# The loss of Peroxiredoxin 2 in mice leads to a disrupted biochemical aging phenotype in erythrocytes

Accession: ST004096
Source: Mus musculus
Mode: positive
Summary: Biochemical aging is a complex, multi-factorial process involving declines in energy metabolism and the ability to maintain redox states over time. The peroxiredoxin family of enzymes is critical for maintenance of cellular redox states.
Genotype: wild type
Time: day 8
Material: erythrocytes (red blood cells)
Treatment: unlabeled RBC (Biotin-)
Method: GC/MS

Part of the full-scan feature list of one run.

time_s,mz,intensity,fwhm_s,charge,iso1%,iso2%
372,158.4,1.5e5,1,-,-,-
373,298.4,2.6e5,1,-,-,-
373,98.1,1.1e5,1,-,-,-
373,128.1,3.0e5,2,-,-,-
373,144.1,1.7e5,2,-,-,-
374,100.1,2.2e5,1,-,-,-
374,169.4,8.3e4,1,-,-,-
374,156.2,7.1e4,1,-,-,-
374,148.9,6.9e4,2,-,-,-
374,129.2,6.7e4,1,-,-,-
374,341.0,6.5e4,1,-,-,-
374,127.2,1.2e5,1,-,-,-
374,190.9,8.3e4,1,-,-,-
374,120.2,6.4e4,4,-,-,-
375,188.2,9.2e4,2,-,-,-
375,78.1,6.7e4,3,-,-,-
376,206.5,1.5e5,5,-,-,-
377,76.3,1.5e5,2,-,-,-
378,66.1,7.5e4,1,-,-,-
379,191.4,6.6e4,2,-,-,-
379,314.2,8.5e4,1,1,26,-
379,188.0,6.8e4,2,-,-,-
379,189.2,1.3e5,1,-,-,-
379,221.2,1.2e5,1,1,21,19
379,76.1,9.7e4,4,-,-,-
379,119.9,8.3e4,2,-,-,-
380,341.1,6.4e4,1,-,-,-
381,66.1,8.1e4,1,-,-,-
381,207.9,9.1e4,2,-,-,-
382,146.2,8.0e4,6,-,-,-
382,84.2,6.6e4,1,-,-,-
383,158.1,1.6e5,2,1,17,-
384,146.5,2.1e5,2,-,-,-
384,316.2,1.5e5,2,-,-,-
384,317.2,9.1e4,1,-,-,-
384,280.9,7.9e4,3,-,-,-
385,192.2,1.1e5,3,-,-,-
385,151.3,8.2e4,2,-,-,-
385,100.1,7.9e4,3,-,-,-
385,209.1,1.1e5,4,-,-,-
385,72.1,2.9e5,2,-,-,-
385,133.1,1.1e5,3,-,-,-
386,216.1,2.8e5,1,1,20,11
386,140.1,1.9e5,2,-,-,-
386,59.2,1.2e5,1,-,-,-
386,131.1,9.4e4,2,-,-,-
386,141.0,2.7e5,2,-,-,-
386,66.0,1.7e5,1,-,-,-
386,149.1,8.3e4,3,1,15,-
386,188.1,7.7e4,4,-,-,-
386,71.0,7.3e4,1,-,-,-
386,55.1,6.5e4,2,-,-,-
386,70.1,1.0e5,3,-,-,-
386,170.1,7.6e4,1,-,-,-
386,68.2,6.6e4,4,-,-,-
387,324.9,1.5e5,1,1,19,20
387,224.2,1.4e5,1,1,21,-
387,59.0,6.7e4,1,-,-,-
387,112.2,2.2e5,1,1,13,-
387,341.1,2.0e5,2,-,-,-
387,98.1,1.4e5,1,-,-,-
387,56.1,1.3e5,2,-,-,-
387,429.1,9.0e4,2,1,39,-
387,78.1,6.4e4,4,-,-,-
388,342.2,1.0e5,2,-,-,-
388,96.1,7.7e4,2,-,-,-
388,146.3,1.1e5,3,-,-,-
389,173.3,9.0e4,3,-,-,-
389,249.2,7.3e4,1,-,-,-
390,173.8,2.0e5,1,-,-,-
390,248.3,1.4e5,1,-,-,-
390,86.2,8.8e4,1,-,-,-
392,282.3,7.2e4,1,-,-,-
392,205.6,6.2e4,2,-,-,-
392,132.9,9.4e4,2,-,-,-
392,96.1,6.9e4,2,-,-,-
393,76.1,9.7e4,4,-,-,-
393,148.1,1.7e5,1,-,-,-
393,146.1,1.1e5,4,-,-,-
393,55.2,9.0e4,1,-,-,-
393,59.1,7.1e4,1,-,-,-
393,149.1,1.3e5,1,-,-,-
393,72.2,1.2e5,7,-,-,-
393,56.1,7.0e4,2,-,-,-
394,189.2,6.8e4,1,-,-,-
394,145.3,9.6e4,1,-,-,-
394,131.2,7.4e4,2,-,-,-
395,193.2,8.7e4,2,-,-,-
395,206.3,1.3e5,4,-,-,-
395,280.8,1.1e5,1,-,-,-
396,206.7,2.2e5,2,-,-,-
396,260.3,1.0e5,1,-,-,-
397,133.1,8.1e4,4,-,-,-
398,143.2,7.2e4,1,-,-,-
399,221.0,9.7e4,1,-,-,-
399,282.1,6.4e4,2,-,-,-
399,96.2,8.5e4,2,-,-,-
399,192.2,7.9e4,5,-,-,-
400,188.3,7.2e4,1,-,-,-
400,149.2,6.8e4,5,-,-,-
401,96.1,8.1e4,2,-,-,-
402,206.4,1.1e5,1,-,-,-
405,295.2,2.7e5,1,-,-,-
405,209.1,2.5e5,3,-,-,-
405,296.2,1.2e5,1,-,-,-
405,225.2,1.2e5,1,-,-,-
405,205.1,1.1e5,2,-,-,-
405,322.2,9.2e4,1,1,30,-
405,297.2,7.3e4,1,-,-,-
405,280.1,7.2e4,1,-,-,-
405,229.2,7.0e4,1,-,-,-
405,189.3,6.5e4,1,-,-,-
405,221.1,6.2e4,3,-,-,-
405,281.2,2.1e5,1,-,-,-
405,410.2,1.3e5,1,1,43,-
405,146.1,1.1e5,3,-,-,-
405,151.1,8.1e4,1,-,-,-
405,283.1,7.7e4,2,-,-,-
405,204.5,6.4e4,4,-,-,-
405,294.8,1.3e5,2,-,-,-
405,69.2,1.2e5,4,-,-,-
405,131.1,9.5e4,3,-,-,-
405,149.2,7.8e4,3,-,-,-
405,185.6,6.5e4,2,-,-,-
406,282.2,8.1e4,3,-,-,-
406,280.6,6.4e4,3,-,-,-
406,297.9,6.3e4,1,-,-,-
406,299.2,2.2e5,2,-,-,-
406,279.2,1.4e5,2,-,-,-
406,192.1,1.0e5,3,-,-,-
406,168.2,9.1e4,3,-,-,-
406,300.1,7.6e4,1,-,-,-
406,206.2,2.3e5,2,-,-,-
406,59.1,1.2e5,2,-,-,-
406,191.1,1.2e5,3,-,-,-
406,100.1,9.1e4,2,-,-,-
406,76.1,8.8e4,6,-,-,-
406,248.2,7.5e4,2,-,-,-
406,301.4,6.8e4,1,-,-,-
406,265.1,6.3e4,1,1,24,-
406,186.2,2.2e5,2,1,21,-
406,160.2,1.0e5,1,-,-,-
406,159.3,8.6e4,2,-,-,-
407,144.1,2.6e5,1,-,-,-
407,70.2,2.0e5,1,-,-,-
407,116.1,1.3e5,1,-,-,-
407,56.1,8.0e4,2,-,-,-
407,145.5,7.8e4,4,-,-,-
407,117.1,7.8e4,3,-,-,-
408,190.7,6.5e4,2,-,-,-
408,146.3,9.2e4,1,-,-,-
409,299.2,8.6e4,1,-,-,-
409,188.2,8.4e4,1,-,-,-
409,86.2,1.3e5,2,-,-,-
409,66.1,6.4e4,2,-,-,-
410,245.1,1.7e5,2,1,19,-
410,72.2,1.2e5,1,-,-,-
411,84.2,6.3e4,2,-,-,-
412,221.3,9.5e4,1,-,-,-
413,144.1,7.8e4,1,-,-,-
414,145.9,1.7e5,2,-,-,-
414,200.2,6.5e4,1,-,-,-
414,279.2,3.2e5,1,-,-,-
414,117.1,3.1e5,1,-,-,-
414,146.2,2.7e5,2,-,-,-
414,114.0,2.5e5,2,-,-,-
414,190.1,2.4e5,1,-,-,-
414,215.2,2.0e5,1,-,-,-
414,103.1,1.9e5,2,1,13,-
414,86.1,1.8e5,2,-,-,-
414,174.2,1.7e5,1,1,15,18
414,130.1,1.7e5,1,-,-,-
414,220.9,1.6e5,2,-,-,-
414,99.6,1.6e5,2,-,-,-
414,187.4,1.5e5,1,-,-,-
414,71.0,1.3e5,2,-,-,-
414,280.3,1.2e5,1,-,-,-
414,58.1,1.1e5,2,-,-,-
414,118.1,1.1e5,1,-,-,-
414,158.2,8.2e4,1,-,-,-
414,163.1,8.2e4,1,-,-,-
414,84.1,7.1e4,1,-,-,-
414,132.1,3.1e5,2,-,-,-
414,114.3,2.4e5,1,-,-,-
414,115.2,2.3e5,2,-,-,-
414,99.1,1.7e5,1,-,-,-
414,201.0,1.6e5,2,-,-,-
414,201.6,1.6e5,2,-,-,-
414,70.0,1.5e5,2,-,-,-
414,134.1,1.2e5,1,-,-,-
414,172.1,1.1e5,2,-,-,-
414,55.0,1.0e5,1,-,-,-
414,209.1,9.0e4,2,-,-,-
414,61.1,8.9e4,1,-,-,-
414,144.2,8.8e4,1,-,-,-
414,214.1,8.5e4,1,-,-,-
414,173.8,8.3e4,2,-,-,-
414,135.1,7.9e4,2,-,-,-
414,57.1,7.7e4,1,-,-,-
414,119.1,7.2e4,2,-,-,-
